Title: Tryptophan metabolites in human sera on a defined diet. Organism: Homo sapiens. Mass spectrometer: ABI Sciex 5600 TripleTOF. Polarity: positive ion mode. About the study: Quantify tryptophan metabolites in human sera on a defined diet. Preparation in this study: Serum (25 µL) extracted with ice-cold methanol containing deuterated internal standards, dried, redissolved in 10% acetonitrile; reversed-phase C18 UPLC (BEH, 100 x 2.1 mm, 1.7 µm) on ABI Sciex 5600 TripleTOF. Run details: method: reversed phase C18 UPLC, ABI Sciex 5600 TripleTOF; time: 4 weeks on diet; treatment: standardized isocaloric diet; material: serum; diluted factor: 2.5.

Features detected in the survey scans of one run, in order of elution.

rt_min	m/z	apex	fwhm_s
8.93	203.072	1.9e2	34
8.93	215.185	1.4e2	9
8.93	169.139	1.4e2	21
8.93	277.170	1.1e2	7
8.93	258.913	1.1e2	18
8.97	172.150	3.2e2	9
8.97	199.116	1.9e2	14
8.97	300.177	1.1e2	23
8.97	125.997	5.6e1	39
8.97	221.209	4.6e1	18
9.01	338.269	3.1e2	18
9.01	161.026	1.5e2	44
9.01	131.979	1.2e2	32
9.01	123.108	6.8e1	57
9.01	102.962	5.2e1	28
9.05	147.130	6.8e2	14
9.05	139.124	4.0e2	16
9.05	126.974	3.6e2	25
9.05	95.093	3.3e2	14
9.05	85.071	2.9e2	9
9.05	219.124	2.5e2	18
9.05	191.125	2.3e2	9
9.05	137.144	2.0e2	9
9.05	81.075	1.9e2	21
9.05	121.111	1.7e2	23
9.05	123.127	1.4e2	21
9.05	156.980	1.4e2	60
9.05	293.167	1.3e2	30
9.05	141.002	9.3e1	21
9.05	234.007	9.2e1	28
9.05	155.017	8.5e1	23
9.05	105.078	8.5e1	30
9.05	85.001	7.9e1	60
9.05	172.009	7.5e1	60
9.05	151.089	6.9e1	34
9.05	363.118	6.5e1	21
9.05	130.098	6.4e1	21
9.05	145.062	6.1e1	30
9.05	86.066	6.1e1	39
9.05	294.277	5.9e1	11
9.09	211.152	2.2e2	16
9.09	122.974	1.8e2	18
9.09	107.093	1.6e2	14
9.09	97.961	1.2e2	16
9.09	241.128	1.1e2	39
9.09	139.086	7.8e1	39
9.09	116.983	7.3e1	55
9.09	115.949	6.1e1	23
9.12	55.012	3.1e2	57
9.12	190.952	2.3e2	57
9.12	237.173	1.9e2	16
9.12	84.003	1.6e2	67
9.12	141.000	1.5e2	34
9.12	123.091	1.4e2	53
9.12	279.149	1.3e2	25
9.12	61.011	1.1e2	60
9.12	110.969	8.8e1	23
9.12	169.103	8.5e1	39
9.12	223.086	7.9e1	14
9.12	206.110	7.8e1	25
9.12	383.256	7.0e1	18
9.12	143.047	6.7e1	41
9.12	198.167	6.5e1	16
9.12	158.018	6.3e1	23
9.12	90.952	6.3e1	34
9.12	111.052	6.2e1	30
9.12	91.512	6.1e1	14
9.12	68.998	6.0e1	67
9.12	111.089	5.8e1	25
9.12	177.070	5.1e1	25
9.12	104.078	4.8e1	30
9.12	56.015	4.5e1	30
9.16	301.184	2.0e2	18
9.16	129.064	1.6e2	55
9.16	171.167	7.4e1	23
9.16	74.065	7.3e1	37
9.20	211.120	3.7e2	18
9.20	193.104	3.6e2	16
9.20	279.187	2.7e2	16
9.20	305.191	1.7e2	25
9.20	157.981	1.5e2	46
9.20	142.979	1.3e2	60
9.20	326.268	1.3e2	41
9.20	167.123	1.1e2	30
9.20	171.095	1.0e2	46
9.20	267.150	1.0e2	25
9.20	177.106	9.5e1	21
9.20	110.018	8.1e1	57
9.20	294.171	7.8e1	16
9.20	133.112	7.4e1	34
9.20	127.087	6.9e1	30
9.20	135.056	6.5e1	21
9.20	271.183	5.9e1	28
9.20	139.999	5.4e1	21
9.24	241.167	3.8e2	30
9.24	281.164	3.6e2	23
9.24	463.340	2.4e2	23
9.24	137.071	1.1e2	53
9.24	99.088	6.3e1	21
9.24	138.000	4.8e1	23
9.28	315.269	6.6e2	9
9.28	339.303	3.2e2	9
9.28	233.140	2.6e2	11
9.28	181.139	1.6e2	23
9.28	441.354	1.4e2	12
9.28	370.398	1.1e2	25
9.28	270.308	9.6e1	30
9.28	299.174	8.8e1	21
9.28	384.342	8.6e1	16
9.32	145.967	8.8e1	57
9.32	70.996	8.3e1	113
9.32	309.202	7.8e1	16
9.32	157.099	7.6e1	30
9.32	167.088	6.5e1	32
9.35	255.186	6.5e2	14
9.35	318.262	6.2e2	9
9.35	325.197	3.1e2	18
9.35	149.146	2.8e2	18
9.35	265.170	2.2e2	9
9.35	150.141	2.1e2	32
9.35	178.141	1.1e2	30
9.35	141.104	1.1e2	53
9.35	163.089	1.0e2	18
9.39	87.051	2.5e2	16
9.39	100.083	8.1e1	80
9.39	355.109	6.4e1	30
9.43	171.013	7.9e1	12
9.47	315.212	5.7e2	16
9.47	293.171	4.3e2	12
9.47	316.282	4.3e2	9
9.47	53.016	2.9e2	30
9.47	293.224	2.7e2	18
9.47	108.089	2.0e2	32
9.47	69.998	1.9e2	55
9.47	413.309	1.9e2	32
9.47	191.126	1.8e2	14
9.47	159.979	1.4e2	60
9.47	252.127	1.3e2	48
9.47	123.065	1.2e2	62
9.47	132.076	6.9e1	62
9.47	258.914	4.8e1	23
9.51	98.969	5.1e2	55
9.51	217.127	3.4e2	53
9.51	208.964	3.0e2	44
9.51	219.196	2.8e2	44
9.51	234.115	2.4e2	18
9.51	274.119	2.2e2	12
9.51	136.123	2.2e2	28
9.51	252.221	2.1e2	9
9.51	140.081	1.9e2	44
9.51	327.115	1.4e2	25
9.51	311.179	1.3e2	53
9.51	138.991	9.3e1	44
9.51	465.498	6.8e1	14
9.51	185.003	6.5e1	18
9.55	214.201	4.4e2	14
9.55	80.055	4.1e2	57
9.55	172.150	1.6e2	23
9.55	91.061	1.3e2	30
9.55	370.396	1.1e2	18
9.55	193.103	8.8e1	18
9.55	159.131	8.2e1	48
9.55	85.947	7.5e1	69
9.55	155.097	6.6e1	23
9.55	73.949	6.6e1	69
9.55	158.132	5.3e1	51
9.58	195.156	6.8e2	14
9.58	391.328	6.0e2	16
9.58	117.945	5.8e2	57
9.58	136.073	5.5e2	14
9.58	221.139	5.0e2	11
9.58	89.946	4.8e2	55
9.58	300.177	4.7e2	11
9.58	205.106	4.6e2	18
9.58	149.036	4.5e2	18
9.58	307.186	4.3e2	14
9.58	392.332	4.2e2	14
9.58	114.101	3.9e2	14
9.58	236.964	3.5e2	16
9.58	177.145	3.4e2	14
9.58	173.095	3.4e2	53
9.58	239.114	3.3e2	23
9.58	235.193	3.0e2	18
9.58	195.121	3.0e2	32
9.58	97.962	2.9e2	16
9.58	235.154	2.8e2	11
9.58	100.964	2.7e2	30
9.58	143.973	2.7e2	18
9.58	155.121	2.6e2	16
9.58	368.282	2.6e2	25
9.58	101.971	2.5e2	14
9.58	179.122	2.4e2	14
9.58	109.110	2.4e2	16
9.58	369.230	2.3e2	14
9.58	90.514	2.2e2	11
9.58	186.240	2.1e2	14
9.58	163.127	1.9e2	16
9.58	99.956	1.8e2	14
9.58	367.341	1.7e2	18
9.58	182.979	1.6e2	18
